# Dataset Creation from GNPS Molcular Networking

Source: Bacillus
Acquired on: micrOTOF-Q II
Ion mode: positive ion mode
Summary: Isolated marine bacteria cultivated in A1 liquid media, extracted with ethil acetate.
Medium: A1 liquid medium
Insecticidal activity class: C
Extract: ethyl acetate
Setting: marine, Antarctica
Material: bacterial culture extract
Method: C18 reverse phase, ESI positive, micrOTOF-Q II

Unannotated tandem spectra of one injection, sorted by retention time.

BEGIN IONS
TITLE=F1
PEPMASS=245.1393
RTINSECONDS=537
154.0735 10
153.0675 4
121.0818 10
120.0792 100
103.0520 41
98.0555 29
END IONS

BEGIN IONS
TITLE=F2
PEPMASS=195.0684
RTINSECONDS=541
149.1198 23
134.0801 47
133.1053 22
124.0380 23
121.0747 31
110.0606 23
108.1066 37
107.0569 60
106.9971 100
105.0317 26
100.0816 24
95.0584 47
94.0592 30
93.0516 98
END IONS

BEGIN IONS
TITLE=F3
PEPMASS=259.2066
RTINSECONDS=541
257.1082 15
132.1009 31
128.0332 10
120.0839 11
118.0640 9
116.0629 14
115.0486 19
114.0564 13
107.0485 29
105.0730 11
104.0422 16
102.0890 100
89.0306 11
86.0918 10
END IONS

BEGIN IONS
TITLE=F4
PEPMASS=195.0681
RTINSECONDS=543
136.0669 20
135.0865 30
129.0633 23
124.0372 38
122.0785 21
121.0699 63
115.0494 100
108.9911 49
108.0606 23
107.0636 48
107.0022 57
104.0427 22
98.0517 45
95.0591 19
END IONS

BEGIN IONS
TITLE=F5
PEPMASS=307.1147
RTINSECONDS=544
307.1174 100
305.1395 49
292.0847 27
289.1063 28
288.1468 29
271.0942 19
210.1078 18
146.0535 16
124.0451 16
121.0242 25
115.0455 27
109.0575 18
103.0535 24
100.0725 16
END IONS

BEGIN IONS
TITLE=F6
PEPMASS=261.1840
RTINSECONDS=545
173.0809 14
146.1245 14
143.0683 14
133.0906 14
132.0972 40
131.9447 13
126.0665 15
122.0905 13
116.0554 12
115.0644 15
110.0934 13
109.0779 12
103.0470 18
102.0885 100
END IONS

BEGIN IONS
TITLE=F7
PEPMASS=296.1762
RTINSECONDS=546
296.1744 100
269.1457 11
144.0756 28
143.0721 15
129.0301 7
128.0391 7
123.0819 7
118.0671 9
117.0703 7
115.0532 25
111.0498 7
110.0902 22
103.0535 17
98.0748 7
END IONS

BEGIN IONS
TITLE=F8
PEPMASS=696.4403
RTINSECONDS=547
696.4475 100
680.4159 47
679.4271 56
399.1631 31
394.0758 40
383.1274 44
381.1310 38
377.1272 31
376.1406 66
374.2039 35
371.1639 30
340.9421 35
317.2226 32
300.2444 33
END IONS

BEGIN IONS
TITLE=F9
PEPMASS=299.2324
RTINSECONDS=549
297.2079 22
283.1023 22
282.1273 100
281.0853 19
267.1151 17
264.1059 41
144.0758 25
140.0646 17
134.0779 28
129.0604 17
115.0547 33
103.0509 17
97.0018 16
96.0496 17
END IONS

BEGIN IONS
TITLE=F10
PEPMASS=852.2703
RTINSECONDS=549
642.2004 35
608.1657 42
558.1907 58
514.0855 35
468.0083 35
430.4431 35
399.1574 35
398.1146 34
304.1502 35
295.0923 100
288.0251 40
264.0919 53
185.0991 35
137.0191 66
END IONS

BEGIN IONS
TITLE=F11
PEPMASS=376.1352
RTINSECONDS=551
374.1558 23
361.1140 18
360.1200 100
359.1025 9
358.2080 8
358.0975 8
348.1496 10
334.1524 8
313.2011 9
257.1019 25
256.0966 11
201.8972 6
144.0787 7
137.0656 8
END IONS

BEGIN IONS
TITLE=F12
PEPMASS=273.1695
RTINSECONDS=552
271.1507 78
256.1275 82
160.0739 40
156.0716 41
144.0828 50
134.0577 39
130.1608 50
124.0744 41
123.0998 46
117.0564 54
114.0471 56
106.0702 66
96.0489 100
93.0550 35
END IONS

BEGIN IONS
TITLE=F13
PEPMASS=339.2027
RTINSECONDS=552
339.2032 100
324.1322 12
322.0873 13
321.1608 14
320.1734 32
315.1765 12
286.1493 16
269.1814 13
266.0964 10
257.0772 11
173.0384 10
130.0735 20
128.0426 11
106.0724 15
END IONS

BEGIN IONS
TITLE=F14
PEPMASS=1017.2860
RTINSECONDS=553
1017.2833 100
882.2776 9
745.2338 14
614.2130 12
595.1729 10
587.1722 13
447.1263 11
430.1091 11
429.1113 30
412.1010 12
378.1232 12
328.0743 22
300.0702 18
272.0440 15
END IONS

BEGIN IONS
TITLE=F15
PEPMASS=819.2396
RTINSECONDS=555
819.2322 100
683.2078 37
627.1898 45
626.1970 95
582.2091 43
564.1561 37
537.1991 50
496.0667 35
384.1812 45
338.8407 33
332.1052 49
306.1042 31
284.6839 36
194.0589 39
END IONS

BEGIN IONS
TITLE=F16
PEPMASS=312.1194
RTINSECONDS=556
310.1465 79
293.1545 54
278.1126 58
270.2701 59
268.1990 59
260.2088 43
141.0852 73
136.0727 47
132.0702 51
130.0637 48
115.0492 100
107.0424 45
105.0610 68
104.0411 48
END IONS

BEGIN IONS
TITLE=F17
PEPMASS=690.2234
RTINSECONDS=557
498.1855 28
497.1963 78
479.1682 41
410.1711 22
408.1458 26
407.1618 28
406.1043 26
405.1512 25
396.1383 46
378.1309 100
350.1315 25
287.1208 26
284.1431 39
137.0204 50
END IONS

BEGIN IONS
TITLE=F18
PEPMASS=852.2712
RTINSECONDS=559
661.2217 38
660.2560 68
659.2255 100
571.1569 36
560.2091 49
559.2129 44
558.1661 38
423.1803 34
378.1205 47
356.0797 35
296.1046 37
265.1117 47
264.0954 68
159.0776 63
END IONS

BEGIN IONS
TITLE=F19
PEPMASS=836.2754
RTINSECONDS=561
701.2463 52
661.2114 26
660.2209 100
659.2297 30
644.2339 55
643.2157 30
625.2114 29
555.2255 35
378.1324 35
365.1372 30
343.1813 29
288.9238 30
279.0905 34
121.0234 25
END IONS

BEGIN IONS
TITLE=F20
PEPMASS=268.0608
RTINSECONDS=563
251.1484 41
248.1774 34
198.1106 46
170.0140 45
151.1253 39
144.0822 63
141.0487 34
117.0828 100
116.0492 43
112.0159 40
108.0720 33
98.0546 39
97.0014 47
95.0826 52
END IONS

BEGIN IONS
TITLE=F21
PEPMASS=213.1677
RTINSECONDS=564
140.1363 58
140.0361 17
137.1013 21
128.0571 19
116.1014 14
115.0544 28
114.0878 100
113.0527 23
112.0660 19
106.0562 15
102.1017 14
100.0705 70
98.0539 18
97.0263 37
END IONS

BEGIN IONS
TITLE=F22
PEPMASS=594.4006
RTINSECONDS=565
594.3945 100
592.2285 7
432.3464 4
399.2296 4
384.0616 7
377.0880 4
314.1046 8
313.1341 6
312.1209 6
310.1230 6
309.1591 7
307.1207 5
284.1380 20
98.0923 4
END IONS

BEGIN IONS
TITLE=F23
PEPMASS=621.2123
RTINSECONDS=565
619.2258 24
603.2081 28
415.1472 28
414.1563 100
342.1327 68
341.1396 25
340.1075 43
338.1339 87
337.1133 31
336.1410 28
335.1685 21
306.1200 49
284.1444 31
130.0643 19
END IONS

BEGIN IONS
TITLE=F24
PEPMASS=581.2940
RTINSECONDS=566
579.1982 11
464.2292 16
411.1797 30
409.1511 21
310.1483 17
300.1206 20
299.1376 31
298.1439 100
296.1049 18
295.1255 12
284.1352 64
281.1267 17
157.0838 20
130.0646 28
END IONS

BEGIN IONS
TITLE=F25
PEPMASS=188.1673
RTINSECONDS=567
137.0579 23
132.0987 32
130.0602 64
116.9833 16
105.0688 100
103.0527 28
102.0252 31
END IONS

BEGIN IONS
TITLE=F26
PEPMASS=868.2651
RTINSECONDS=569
771.2271 32
770.2716 29
769.2314 100
676.3483 25
659.1396 34
546.6198 38
525.8995 26
515.2263 25
383.1917 27
382.0591 35
289.1114 29
284.1151 28
270.1046 26
120.0763 24
END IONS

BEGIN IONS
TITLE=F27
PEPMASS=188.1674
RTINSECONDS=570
158.9943 59
132.0947 51
130.8598 16
130.0574 59
128.0555 9
123.0004 42
118.0732 57
116.0889 51
110.9908 42
103.0498 100
95.0477 49
92.9808 12
86.1007 100
END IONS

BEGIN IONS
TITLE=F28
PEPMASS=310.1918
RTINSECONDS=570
310.1893 100
308.1355 4
293.1572 8
270.1217 5
267.1482 6
263.1175 3
144.0736 22
143.0685 8
126.1472 4
117.0646 22
115.0523 10
110.0839 4
105.0611 7
97.0713 11
END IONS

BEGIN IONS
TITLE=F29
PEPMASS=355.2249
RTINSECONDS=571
353.1714 14
338.2126 31
337.2075 77
316.0280 6
313.1134 7
295.1458 11
291.1499 18
240.0596 7
136.0612 7
122.0678 8
115.0553 11
112.0434 10
111.0423 100
95.0442 7
END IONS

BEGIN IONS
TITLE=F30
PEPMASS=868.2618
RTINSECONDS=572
853.2238 64
852.2772 50
770.2533 100
769.2338 95
548.9127 48
546.1943 70
538.2075 54
483.2542 46
409.1152 46
378.1597 66
325.1645 47
270.0753 70
167.0473 49
98.0879 47
END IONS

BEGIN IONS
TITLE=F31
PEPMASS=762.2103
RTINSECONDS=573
762.2053 43
719.1971 9
718.2256 12
571.1910 20
570.1810 23
569.1607 100
551.1487 26
525.1828 34
507.1813 22
474.1353 9
378.1302 9
295.0815 12
159.0732 12
137.0202 12
END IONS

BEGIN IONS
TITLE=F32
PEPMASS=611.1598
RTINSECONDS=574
611.1605 100
476.1715 10
475.1302 26
464.1499 7
448.1550 7
381.1309 9
352.0689 7
348.1152 9
330.1448 7
327.1418 10
324.1044 12
317.0762 16
310.1317 9
301.0836 7
END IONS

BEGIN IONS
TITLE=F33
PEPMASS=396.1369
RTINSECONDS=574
394.1654 100
380.0951 58
379.1995 54
345.2208 77
332.2115 72
277.1052 83
276.1139 49
251.0962 48
145.0701 48
144.0917 70
117.0701 53
116.0467 48
108.0448 91
103.0488 92
END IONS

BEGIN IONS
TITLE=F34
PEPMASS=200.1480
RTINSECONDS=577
155.0753 27
146.9568 24
144.0829 21
143.0680 30
129.0639 23
128.0474 25
117.0634 53
116.0535 35
115.0501 100
114.0882 24
107.0787 37
103.0475 39
98.0878 21
95.0627 21
END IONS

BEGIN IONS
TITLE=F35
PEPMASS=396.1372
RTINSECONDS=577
394.1893 57
393.2101 28
379.1729 86
377.1907 30
365.1111 32
335.1319 46
306.0368 26
304.1185 31
303.1346 34
297.1023 27
285.1072 36
269.1107 36
267.1153 100
130.0672 37
END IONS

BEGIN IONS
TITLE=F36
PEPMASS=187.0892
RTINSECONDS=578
144.0448 42
131.0626 7
118.0614 60
117.0564 71
116.0491 46
115.0227 10
113.0284 18
111.0772 63
107.0439 23
100.0269 19
92.0514 7
91.0480 100
89.0318 33
END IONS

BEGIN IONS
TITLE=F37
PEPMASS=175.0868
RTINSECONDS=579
173.0209 24
147.0897 9
144.0965 27
134.0862 47
133.0465 85
131.0765 41
130.1534 39
119.0583 32
115.0667 18
104.0376 32
103.0506 100
END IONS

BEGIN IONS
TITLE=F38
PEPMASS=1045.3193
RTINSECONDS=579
1045.3254 16
885.2693 19
884.2603 44
883.2593 100
747.2328 9
691.2170 11
690.2213 30
672.2208 16
611.2200 13
536.1971 18
480.1764 10
479.1754 41
461.1751 9
378.1332 27
END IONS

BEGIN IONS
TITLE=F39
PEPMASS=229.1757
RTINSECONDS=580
168.0781 46
154.0627 34
145.0785 15
144.0804 100
143.0754 23
130.0664 86
129.0624 33
128.0592 28
126.0360 28
117.0627 76
116.0502 29
115.0511 69
106.0620 29
103.0584 31
END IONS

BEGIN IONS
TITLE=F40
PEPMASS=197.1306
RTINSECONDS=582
152.0751 35
142.1052 34
134.0686 32
130.0679 29
124.0523 35
121.0653 62
113.1030 83
109.0436 35
108.0775 56
107.0855 100
106.0619 65
105.0770 39
104.0378 41
93.0605 31
END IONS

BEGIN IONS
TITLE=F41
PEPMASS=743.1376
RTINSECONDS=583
743.1453 100
741.4759 25
565.2319 25
504.5284 27
503.2240 24
498.1696 27
470.1763 27
461.1964 26
433.2016 31
423.1526 24
394.1731 38
345.0409 25
289.1028 24
267.1052 28
END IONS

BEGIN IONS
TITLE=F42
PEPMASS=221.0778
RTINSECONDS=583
169.0697 23
164.0500 21
146.0730 27
139.0596 64
136.0922 24
119.0668 21
115.0539 100
114.0303 26
113.0385 20
107.0602 35
105.0428 33
103.0576 32
96.0783 23
91.0461 49
END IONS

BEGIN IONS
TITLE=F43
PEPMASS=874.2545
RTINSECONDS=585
613.1779 30
564.1384 33
454.1799 32
447.1571 36
445.1451 56
444.1311 36
433.0749 44
354.0933 30
340.1245 39
319.0411 36
318.0708 50
317.0764 100
311.0385 28
287.0714 53
END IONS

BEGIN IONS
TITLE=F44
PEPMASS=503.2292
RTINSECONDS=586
503.2298 12
338.1548 18
337.1522 100
319.1407 13
144.0807 11
95.0092 9
END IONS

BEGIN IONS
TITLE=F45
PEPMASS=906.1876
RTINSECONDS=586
851.9653 46
765.7912 52
612.2413 67
544.0952 48
420.0852 58
389.0582 98
371.1766 44
369.0121 46
350.9774 81
327.0129 100
316.0487 42
299.1195 90
285.1229 58
277.0913 54
END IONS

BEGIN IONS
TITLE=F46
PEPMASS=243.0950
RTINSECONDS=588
243.0916 6
172.0876 4
134.0560 5
130.0620 8
118.0624 20
117.0594 5
116.0477 20
104.0506 20
103.0515 100
102.0424 7
91.0466 9
END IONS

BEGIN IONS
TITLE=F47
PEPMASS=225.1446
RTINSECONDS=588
182.0816 29
181.0755 18
167.0515 13
155.0698 21
154.0683 26
142.1026 12
141.0579 18
131.0466 16
128.0779 21
118.0637 19
115.0554 100
109.0794 12
106.0719 13
91.0479 21
END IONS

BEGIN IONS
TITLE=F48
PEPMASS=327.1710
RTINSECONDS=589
325.1843 100
310.1465 28
309.1531 26
292.1373 18
286.1468 32
283.2401 23
282.0891 25
278.0634 17
270.1021 20
266.1247 21
144.0790 64
121.0890 21
118.0616 23
91.0490 21
END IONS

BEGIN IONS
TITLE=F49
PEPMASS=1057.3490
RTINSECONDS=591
1057.3462 100
883.2607 31
747.2557 9
719.3917 9
690.2459 13
673.2172 11
672.2142 15
536.1833 14
479.3158 10
479.1717 42
453.1620 13
414.1563 10
378.1207 23
295.0773 9
END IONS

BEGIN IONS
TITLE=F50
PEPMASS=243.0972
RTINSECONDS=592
156.0545 7
144.0768 5
130.0657 14
119.0546 7
118.0665 11
117.0495 15
116.0482 36
109.0532 8
108.0944 5
104.0584 26
103.0518 100
102.0413 8
92.0452 5
91.0494 24
END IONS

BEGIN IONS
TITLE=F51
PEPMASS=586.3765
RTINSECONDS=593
586.3743 100
570.2221 3
568.3700 13
545.2092 3
407.1437 3
406.3206 3
389.2985 5
366.0537 3
358.1800 3
357.1140 3
344.1450 3
343.1590 3
298.1278 4
135.1014 6
END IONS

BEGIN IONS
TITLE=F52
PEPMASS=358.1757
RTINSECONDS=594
358.1803 100
356.1981 9
341.1763 18
340.1534 11
339.1661 6
314.1493 6
295.1977 6
292.1101 5
285.1222 6
144.0859 5
115.0708 5
108.0765 5
103.0498 7
98.0879 9
END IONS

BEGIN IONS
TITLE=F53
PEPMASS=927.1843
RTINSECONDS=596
871.1575 57
618.2284 57
612.2205 63
596.1489 63
578.2697 67
578.0959 65
560.1237 75
521.0620 63
507.0858 57
485.1375 100
477.0007 68
449.1308 56
431.0103 69
420.1319 63
END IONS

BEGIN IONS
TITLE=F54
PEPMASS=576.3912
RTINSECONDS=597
576.3911 100
574.2358 5
563.7351 4
561.2312 4
560.1732 4
557.2278 4
462.1827 5
434.1919 5
412.3018 4
394.2117 4
340.1622 3
271.0944 3
108.0435 4
98.0925 5
END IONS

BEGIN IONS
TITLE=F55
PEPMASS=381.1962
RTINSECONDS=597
379.1542 95
365.1302 87
364.1452 59
362.1266 100
344.1386 58
300.1077 78
276.1165 70
267.1142 84
265.1573 73
144.0929 55
142.0611 77
137.0172 60
105.0719 69
95.0567 85
END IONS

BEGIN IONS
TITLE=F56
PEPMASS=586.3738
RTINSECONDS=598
586.3694 100
584.2927 27
576.6887 12
570.2374 14
569.3853 9
568.3780 13
543.2177 12
478.0045 10
406.1511 11
315.1251 9
311.1237 10
295.0894 10
154.0864 9
111.0193 12
END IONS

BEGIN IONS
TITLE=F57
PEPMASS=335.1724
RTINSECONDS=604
333.1735 13
319.1701 7
307.1260 8
290.1622 5
192.0959 6
148.0792 7
146.0648 6
144.9905 5
144.0819 12
130.0593 8
115.0492 12
108.0537 5
107.0503 100
105.0638 11
END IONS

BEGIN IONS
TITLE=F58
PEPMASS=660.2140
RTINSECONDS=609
660.2163 24
642.2083 21
589.1813 21
467.1815 20
431.1483 31
413.2448 18
395.1646 17
387.2106 18
349.1339 41
348.1194 100
295.0999 46
287.1798 19
277.0785 42
137.0191 23
END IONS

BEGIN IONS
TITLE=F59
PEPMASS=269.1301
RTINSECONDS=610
269.1305 29
253.0898 7
251.0772 5
144.0827 6
142.0699 5
133.0509 9
131.0639 13
130.0625 100
129.0526 5
116.0526 10
115.0530 23
109.0473 12
103.0502 8
98.0558 54
END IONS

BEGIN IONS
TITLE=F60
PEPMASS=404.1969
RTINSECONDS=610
404.2004 100
402.2204 10
389.1624 7
387.1776 8
385.1446 6
371.1508 11
370.1780 9
313.1797 7
288.0856 8
284.1083 5
261.1325 7
259.1438 8
144.0766 10
115.0554 8
END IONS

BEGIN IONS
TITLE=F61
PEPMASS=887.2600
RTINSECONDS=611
695.2066 100
529.2424 59
521.2065 67
518.7545 64
512.2182 56
510.1854 59
445.1481 77
429.1884 61
417.1565 59
376.1373 63
351.0810 70
331.0314 59
296.0869 69
278.0686 64
END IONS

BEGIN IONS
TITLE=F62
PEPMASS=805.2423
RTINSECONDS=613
788.2700 61
787.2155 32
613.1964 53
612.1973 61
595.1987 80
594.1890 100
577.1800 23
576.1647 23
478.0989 21
394.1552 23
378.1216 37
341.0884 21
282.0919 52
137.0202 24
END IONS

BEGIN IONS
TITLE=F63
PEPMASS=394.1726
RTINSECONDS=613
394.1730 100
392.2277 26
381.1149 10
376.1766 22
375.1573 12
321.1335 9
315.1077 10
305.0873 16
304.0980 14
274.1053 13
267.0823 11
144.0786 10
107.0493 12
102.0870 12
END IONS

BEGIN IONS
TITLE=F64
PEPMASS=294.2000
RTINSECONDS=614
294.2006 100
290.0586 11
151.1224 13
144.0763 56
139.0513 11
137.0484 12
130.0656 14
120.0737 10
117.0731 25
115.0547 21
114.0901 10
109.0714 19
105.0612 12
103.0487 17
END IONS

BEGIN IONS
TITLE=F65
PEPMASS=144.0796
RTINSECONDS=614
127.0414 47
115.0516 42
114.0637 25
113.0273 100
112.0231 35
99.0179 35
END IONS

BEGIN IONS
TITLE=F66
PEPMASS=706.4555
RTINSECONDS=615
706.4515 100
704.4400 1
704.3033 1
702.7007 1
504.1564 1
498.2162 1
447.1470 1
342.1454 1
304.1527 1
258.1602 1
98.0906 2
END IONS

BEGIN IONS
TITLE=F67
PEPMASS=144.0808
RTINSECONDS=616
115.0620 89
114.0354 43
113.0355 69
112.0183 100
END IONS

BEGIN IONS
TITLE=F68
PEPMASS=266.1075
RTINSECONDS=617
266.1072 55
137.0954 14
135.0205 26
125.0594 12
121.0498 90
118.0602 24
109.0711 13
108.0428 100
107.0251 12
106.0067 13
105.0647 13
103.0475 18
94.0347 43
81.0275 13
END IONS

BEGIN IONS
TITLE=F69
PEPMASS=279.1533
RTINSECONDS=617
277.1425 23
264.1304 23
263.1149 100
262.1466 45
249.0984 23
180.0325 29
143.0732 41
142.0282 24
129.0632 22
127.0182 23
122.0953 22
117.0652 38
115.0569 55
108.0792 44
END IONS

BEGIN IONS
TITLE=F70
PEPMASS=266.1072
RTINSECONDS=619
266.1078 56
251.0827 21
135.0442 41
130.0696 22
123.0434 15
122.0503 15
121.0501 100
119.0301 12
115.0523 16
108.0438 57
107.0359 34
103.0546 26
97.0712 13
94.0330 55
END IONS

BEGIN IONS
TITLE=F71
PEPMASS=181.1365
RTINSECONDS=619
147.0753 16
139.0824 46
138.0762 16
125.0802 14
111.0907 11
110.0417 15
109.9009 9
109.0725 100
103.0522 11
97.9638 17
97.0576 21
95.0507 38
91.0485 17
END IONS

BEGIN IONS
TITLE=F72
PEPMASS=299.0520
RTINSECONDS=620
297.1656 100
282.1179 63
281.2447 41
270.0639 47
267.1213 71
262.1790 51
206.0768 42
139.0547 51
135.0896 54
130.0555 46
121.0572 89
115.0641 45
114.9704 41
104.0556 43
END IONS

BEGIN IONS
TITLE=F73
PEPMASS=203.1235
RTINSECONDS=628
155.0616 4
145.0827 14
144.0812 100
143.0725 24
142.0647 5
128.0524 4
118.0634 6
117.0607 38
116.0570 13
115.0531 51
91.0497 9
END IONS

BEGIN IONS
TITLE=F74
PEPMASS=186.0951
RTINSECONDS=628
186.0927 18
170.0814 15
168.0720 14
143.0711 34
140.0731 17
126.0469 15
120.0394 42
119.0300 16
118.0521 17
117.0555 43
115.0509 100
114.0430 17
104.0484 14
91.0493 41
END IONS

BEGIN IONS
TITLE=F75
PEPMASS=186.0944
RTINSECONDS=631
156.0584 12
144.0698 14
141.0644 13
139.0679 16
128.0602 13
118.0743 13
117.0553 12
116.0644 20
115.0487 100
112.0248 12
104.0465 27
99.0162 17
97.0204 15
91.0492 13
END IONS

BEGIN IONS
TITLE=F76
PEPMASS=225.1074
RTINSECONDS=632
152.0606 80
140.0472 74
132.0442 37
128.0574 31
123.0927 30
110.0559 27
106.0589 31
105.0481 28
104.0586 84
103.0487 30
99.0526 28
95.0519 30
94.0589 35
91.0509 100
END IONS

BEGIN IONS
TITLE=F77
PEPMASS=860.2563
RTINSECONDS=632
860.2631 65
405.1261 47
396.0847 30
395.0714 100
387.1054 43
368.0928 42
356.0716 38
351.1454 28
347.1255 28
340.0862 38
339.0511 47
311.0448 50
310.0459 91
303.0725 29
END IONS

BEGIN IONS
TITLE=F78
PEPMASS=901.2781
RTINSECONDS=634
887.2867 25
885.2721 90
884.2738 58
710.2324 79
709.2234 100
500.2464 27
447.0716 21
418.1245 23
380.1162 25
379.1305 42
378.1104 20
338.0428 23
296.0934 37
242.1017 21
END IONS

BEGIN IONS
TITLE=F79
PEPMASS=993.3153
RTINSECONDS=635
993.3076 100
860.2858 12
801.2598 13
800.3049 14
566.1999 13
536.1970 17
489.1894 21
488.1713 25
436.1019 14
406.1275 17
396.1264 14
387.1249 23
304.0861 14
295.0868 12
END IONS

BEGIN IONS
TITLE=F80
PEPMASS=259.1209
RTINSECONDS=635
259.1242 100
257.1212 6
167.0831 8
154.0656 13
147.0598 8
144.0686 11
135.0863 6
132.0521 8
128.0560 10
120.0766 6
118.0663 7
116.0469 7
103.0499 20
102.0470 6
END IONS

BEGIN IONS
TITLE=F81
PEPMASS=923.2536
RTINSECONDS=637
613.1766 69
496.1444 43
495.1484 67
477.0116 60
475.1207 42
473.0731 72
456.0675 51
451.1065 69
434.9261 51
429.1513 53
407.1076 43
334.0682 43
317.0669 100
297.0198 49
END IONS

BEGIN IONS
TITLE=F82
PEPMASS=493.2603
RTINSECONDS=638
493.2565 95
491.2204 20
399.2409 83
355.2402 51
334.1760 100
330.0754 22
329.0524 16
316.1476 41
308.0676 16
280.1126 14
271.1927 31
130.0461 40
112.1053 15
104.9943 16
END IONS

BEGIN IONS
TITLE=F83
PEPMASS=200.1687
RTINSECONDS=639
144.0791 46
143.0764 39
129.0488 11
128.0569 26
127.0455 24
125.0685 15
123.0737 12
117.0566 100
116.0488 34
115.0487 78
107.0619 11
104.0432 12
97.0619 17
91.0507 13
END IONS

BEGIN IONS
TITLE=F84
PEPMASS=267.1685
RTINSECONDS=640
267.1679 100
265.1904 20
265.0898 15
143.0945 17
142.0659 14
130.0696 32
125.0995 18
119.0958 16
117.0567 19
115.0656 17
111.0776 14
106.0574 14
103.0477 16
98.0562 37
END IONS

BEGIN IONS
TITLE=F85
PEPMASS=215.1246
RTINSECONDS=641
145.0654 11
139.0835 21
127.0535 12
122.0855 14
121.0734 61
120.0696 13
119.0633 12
117.0606 18
116.0583 17
115.0539 52
108.0624 13
107.0528 100
103.0526 15
91.0531 23
END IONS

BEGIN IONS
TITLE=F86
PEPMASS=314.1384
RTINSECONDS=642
298.1466 64
277.1112 37
270.1609 40
177.0477 21
145.0432 20
132.0362 21
130.0609 30
122.0632 21
121.0661 81
120.0709 29
117.0305 93
107.0511 22
103.0512 100
91.0497 35
END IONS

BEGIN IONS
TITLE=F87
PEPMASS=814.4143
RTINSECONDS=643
680.2560 11
624.2201 20
623.2170 100
605.2191 16
559.2576 16
558.2429 11
557.2619 37
556.2551 20
490.1249 11
485.3380 9
443.1855 11
412.1757 14
348.1165 9
296.1402 10
END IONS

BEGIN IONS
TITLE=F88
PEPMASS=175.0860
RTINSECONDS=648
156.0442 63
155.0517 25
143.0493 76
131.0898 90
129.0465 55
128.0578 82
122.0667 52
107.0404 100
106.0853 46
103.0488 75
END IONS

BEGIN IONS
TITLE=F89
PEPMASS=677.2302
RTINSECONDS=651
661.2299 9
660.2303 17
659.2137 100
541.2086 16
485.1954 17
484.1900 80
467.1848 13
466.1842 44
449.1810 12
448.1724 44
365.1321 26
295.0847 10
255.1290 10
137.0202 18
END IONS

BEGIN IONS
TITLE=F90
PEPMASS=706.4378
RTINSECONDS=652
704.4404 100
560.3926 68
98.0936 48
END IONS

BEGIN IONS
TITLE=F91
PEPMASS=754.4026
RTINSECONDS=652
621.2141 11
620.2155 11
565.1939 5
564.2009 40
563.1937 100
545.1839 26
480.1640 8
396.2618 27
395.2583 99
377.2452 27
295.0916 8
137.0185 8
122.0593 7
113.0679 6
END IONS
